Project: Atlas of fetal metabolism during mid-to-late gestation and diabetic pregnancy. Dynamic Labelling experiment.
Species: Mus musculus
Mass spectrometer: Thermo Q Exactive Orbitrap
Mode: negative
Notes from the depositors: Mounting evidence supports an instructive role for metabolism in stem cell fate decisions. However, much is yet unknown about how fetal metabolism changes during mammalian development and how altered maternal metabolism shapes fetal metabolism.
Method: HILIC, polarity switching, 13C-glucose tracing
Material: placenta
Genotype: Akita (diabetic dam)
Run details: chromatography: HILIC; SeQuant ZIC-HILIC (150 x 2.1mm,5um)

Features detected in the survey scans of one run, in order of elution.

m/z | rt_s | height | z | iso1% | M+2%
214.068 | 254 | 1.4e4 | - | - | -
271.227 | 254 | 1.4e4 | - | - | -
253.118 | 254 | 1.4e4 | - | - | -
227.091 | 254 | 1.2e4 | - | - | -
108.044 | 254 | 1.1e4 | - | - | -
135.080 | 254 | 1.1e4 | - | - | -
219.076 | 254 | 9.8e3 | - | - | -
260.879 | 258 | 1.6e5 | - | - | -
130.090 | 258 | 1.0e5 | - | - | -
283.163 | 258 | 6.5e4 | - | - | -
170.078 | 258 | 5.8e4 | - | - | -
398.790 | 258 | 5.7e4 | - | - | -
299.137 | 258 | 5.4e4 | - | - | -
382.816 | 258 | 5.2e4 | - | - | -
122.974 | 258 | 5.1e4 | - | - | -
130.079 | 258 | 4.4e4 | - | - | -
230.042 | 258 | 4.4e4 | - | - | -
464.762 | 258 | 3.5e4 | - | - | -
480.736 | 258 | 3.5e4 | - | - | -
187.933 | 258 | 2.6e4 | - | - | -
166.060 | 258 | 2.4e4 | - | - | -
225.054 | 258 | 1.9e4 | - | - | -
366.103 | 258 | 1.7e4 | - | - | -
184.060 | 258 | 1.2e4 | - | - | -
229.071 | 258 | 1.2e4 | - | - | -
278.123 | 258 | 1.0e4 | - | - | -
294.243 | 258 | 9.7e3 | - | - | -
337.043 | 261 | 1.4e5 | 1 | 13 | -
342.824 | 261 | 1.1e5 | - | - | -
358.798 | 261 | 8.1e4 | - | - | -
324.165 | 261 | 6.6e4 | - | - | -
113.023 | 261 | 6.6e4 | - | - | -
158.081 | 261 | 6.5e4 | - | - | -
203.066 | 261 | 6.3e4 | - | - | -
126.986 | 261 | 6.3e4 | - | - | -
131.083 | 261 | 5.6e4 | - | - | -
186.052 | 261 | 3.5e4 | - | - | -
253.038 | 261 | 2.7e4 | - | - | -
174.016 | 261 | 2.7e4 | - | - | -
344.822 | 261 | 2.6e4 | - | - | -
221.065 | 261 | 2.4e4 | - | - | -
209.069 | 261 | 2.2e4 | - | - | -
137.023 | 261 | 1.8e4 | - | - | -
159.028 | 261 | 1.5e4 | - | - | -
343.958 | 261 | 1.2e4 | - | - | -
287.992 | 261 | 1.1e4 | - | - | -
173.956 | 261 | 1.1e4 | - | - | -
161.044 | 264 | 6.6e4 | - | - | -
137.034 | 264 | 4.3e4 | - | - | -
414.764 | 264 | 3.8e4 | - | - | -
117.054 | 264 | 3.4e4 | - | - | -
317.093 | 264 | 3.0e4 | - | - | -
360.796 | 264 | 2.7e4 | - | - | -
130.094 | 264 | 2.5e4 | - | - | -
407.791 | 264 | 2.4e4 | - | - | -
404.166 | 264 | 2.0e4 | - | - | -
341.819 | 264 | 2.0e4 | - | - | -
418.182 | 264 | 1.9e4 | - | - | -
496.710 | 264 | 1.8e4 | - | - | -
350.108 | 264 | 1.8e4 | - | - | -
210.091 | 264 | 1.7e4 | - | - | -
287.851 | 264 | 1.5e4 | - | - | -
416.762 | 264 | 1.4e4 | - | - | -
200.172 | 264 | 1.3e4 | - | - | -
118.003 | 264 | 1.2e4 | - | - | -
215.055 | 264 | 1.2e4 | - | - | -
150.000 | 264 | 1.1e4 | - | - | -
109.028 | 264 | 1.0e4 | - | - | -
75.007 | 267 | 2.0e5 | - | - | -
103.013 | 267 | 9.9e4 | - | - | -
374.772 | 267 | 2.6e4 | - | - | -
198.999 | 267 | 2.0e4 | - | - | -
220.943 | 267 | 2.0e4 | - | - | -
247.999 | 267 | 1.4e4 | - | - | -
359.123 | 267 | 1.2e4 | - | - | -
224.089 | 270 | 4.3e4 | - | - | -
236.917 | 270 | 3.9e4 | - | - | -
183.026 | 270 | 3.0e4 | - | - | -
220.982 | 270 | 2.6e4 | - | - | -
270.101 | 270 | 2.0e4 | - | - | -
294.825 | 270 | 2.0e4 | - | - | -
221.889 | 270 | 1.6e4 | - | - | -
97.028 | 270 | 1.5e4 | - | - | -
136.039 | 270 | 1.4e4 | - | - | -
223.108 | 270 | 1.3e4 | - | - | -
100.039 | 274 | 1.0e5 | - | - | -
294.992 | 274 | 6.8e4 | - | - | -
188.035 | 274 | 4.6e4 | - | - | -
180.032 | 274 | 4.1e4 | - | - | -
342.121 | 274 | 4.0e4 | - | - | -
286.090 | 274 | 3.5e4 | - | - | -
204.009 | 274 | 3.0e4 | - | - | -
258.925 | 274 | 1.9e4 | - | - | -
248.079 | 274 | 1.7e4 | - | - | -
259.129 | 277 | 1.6e5 | - | - | -
155.045 | 277 | 1.2e5 | - | - | -
289.054 | 277 | 1.1e5 | - | - | -
160.096 | 277 | 9.6e4 | - | - | -
225.098 | 277 | 7.7e4 | - | - | -
322.059 | 277 | 6.6e4 | - | - | -
301.119 | 277 | 4.9e4 | - | - | -
293.113 | 277 | 4.8e4 | - | - | -
157.024 | 277 | 2.7e4 | - | - | -
199.036 | 277 | 2.4e4 | - | - | -
470.187 | 277 | 2.1e4 | - | - | -
158.969 | 280 | 1.0e5 | - | - | -
304.103 | 280 | 1.0e5 | - | - | -
364.064 | 280 | 9.1e4 | - | - | -
158.117 | 280 | 7.1e4 | - | - | -
264.108 | 280 | 6.9e4 | - | - | -
113.034 | 280 | 6.2e4 | - | - | -
281.088 | 280 | 5.8e4 | - | - | -
302.064 | 280 | 5.2e4 | - | - | -
268.070 | 280 | 5.1e4 | - | - | -
247.165 | 280 | 4.3e4 | - | - | -
143.033 | 280 | 4.2e4 | - | - | -
240.063 | 280 | 4.0e4 | - | - | -
114.979 | 280 | 3.7e4 | - | - | -
240.045 | 280 | 3.1e4 | - | - | -
192.032 | 280 | 3.0e4 | - | - | -
178.053 | 280 | 2.2e4 | - | - | -
116.065 | 280 | 2.2e4 | - | - | -
240.142 | 280 | 2.1e4 | - | - | -
297.084 | 280 | 1.9e4 | - | - | -
152.070 | 280 | 1.8e4 | - | - | -
220.118 | 280 | 1.8e4 | - | - | -
177.077 | 280 | 1.6e4 | - | - | -
422.107 | 283 | 1.8e5 | 1 | 17 | -
144.974 | 283 | 1.3e5 | - | - | -
187.084 | 283 | 8.3e4 | - | - | -
116.074 | 283 | 8.1e4 | - | - | -
406.133 | 283 | 6.4e4 | - | - | -
134.081 | 283 | 5.1e4 | - | - | -
187.041 | 283 | 5.0e4 | - | - | -
481.142 | 283 | 4.5e4 | - | - | -
384.151 | 283 | 4.3e4 | - | - | -
265.020 | 283 | 4.3e4 | - | - | -
598.221 | 283 | 3.5e4 | - | - | -
402.019 | 283 | 3.2e4 | - | - | -
332.039 | 283 | 3.0e4 | - | - | -
267.084 | 283 | 2.5e4 | - | - | -
131.034 | 283 | 2.4e4 | - | - | -
348.090 | 283 | 2.4e4 | - | - | -
199.096 | 283 | 2.1e4 | - | - | -
96.968 | 283 | 2.0e4 | - | - | -
382.098 | 283 | 2.0e4 | - | - | -
165.076 | 283 | 1.9e4 | - | - | -
94.982 | 283 | 1.8e4 | - | - | -
127.971 | 283 | 1.7e4 | - | - | -
173.055 | 286 | 1.8e5 | - | - | -
320.160 | 286 | 1.4e5 | - | - | -
171.076 | 286 | 1.4e5 | - | - | -
160.060 | 286 | 1.1e5 | - | - | -
297.004 | 286 | 8.6e4 | - | - | -
281.030 | 286 | 7.0e4 | - | - | -
629.263 | 286 | 6.7e4 | - | - | -
141.065 | 286 | 6.6e4 | - | - | -
238.009 | 286 | 6.2e4 | - | - | -
128.070 | 286 | 5.9e4 | - | - | -
863.420 | 286 | 5.9e4 | - | - | -
142.065 | 286 | 5.8e4 | - | - | -
278.027 | 286 | 5.4e4 | - | - | -
181.035 | 286 | 4.6e4 | - | - | -
117.067 | 286 | 4.4e4 | - | - | -
159.091 | 286 | 4.1e4 | - | - | -
651.244 | 286 | 4.0e4 | - | - | -
157.097 | 286 | 3.7e4 | - | - | -
450.184 | 286 | 3.6e4 | - | - | -
154.061 | 286 | 3.1e4 | - | - | -
328.064 | 286 | 2.9e4 | - | - | -
357.124 | 286 | 2.9e4 | - | - | -
529.307 | 286 | 2.7e4 | - | - | -
333.106 | 286 | 2.6e4 | - | - | -
295.150 | 286 | 2.5e4 | - | - | -
173.962 | 286 | 2.4e4 | - | - | -
122.034 | 286 | 2.4e4 | - | - | -
768.324 | 286 | 2.3e4 | - | - | -
167.052 | 286 | 2.3e4 | - | - | -
144.055 | 286 | 2.3e4 | - | - | -
267.034 | 286 | 2.2e4 | - | - | -
221.154 | 286 | 2.0e4 | - | - | -
186.077 | 286 | 2.0e4 | - | - | -
362.975 | 286 | 2.0e4 | - | - | -
279.098 | 286 | 1.9e4 | - | - | -
294.178 | 286 | 1.9e4 | - | - | -
211.107 | 286 | 1.8e4 | - | - | -
188.092 | 286 | 1.5e4 | - | - | -
433.061 | 288 | 1.9e5 | 1 | 13 | 15
300.009 | 288 | 1.6e5 | - | - | -
417.088 | 288 | 1.3e5 | - | - | -
373.098 | 288 | 1.2e5 | - | - | -
81.044 | 288 | 1.1e5 | - | - | -
256.019 | 288 | 1.1e5 | - | - | -
512.184 | 288 | 8.7e4 | - | - | -
196.027 | 288 | 7.7e4 | - | - | -
495.062 | 288 | 6.6e4 | - | - | -
125.034 | 288 | 6.3e4 | - | - | -
746.342 | 288 | 5.8e4 | 1 | 45 | -
612.140 | 288 | 5.7e4 | - | - | -
150.946 | 288 | 5.1e4 | - | - | -
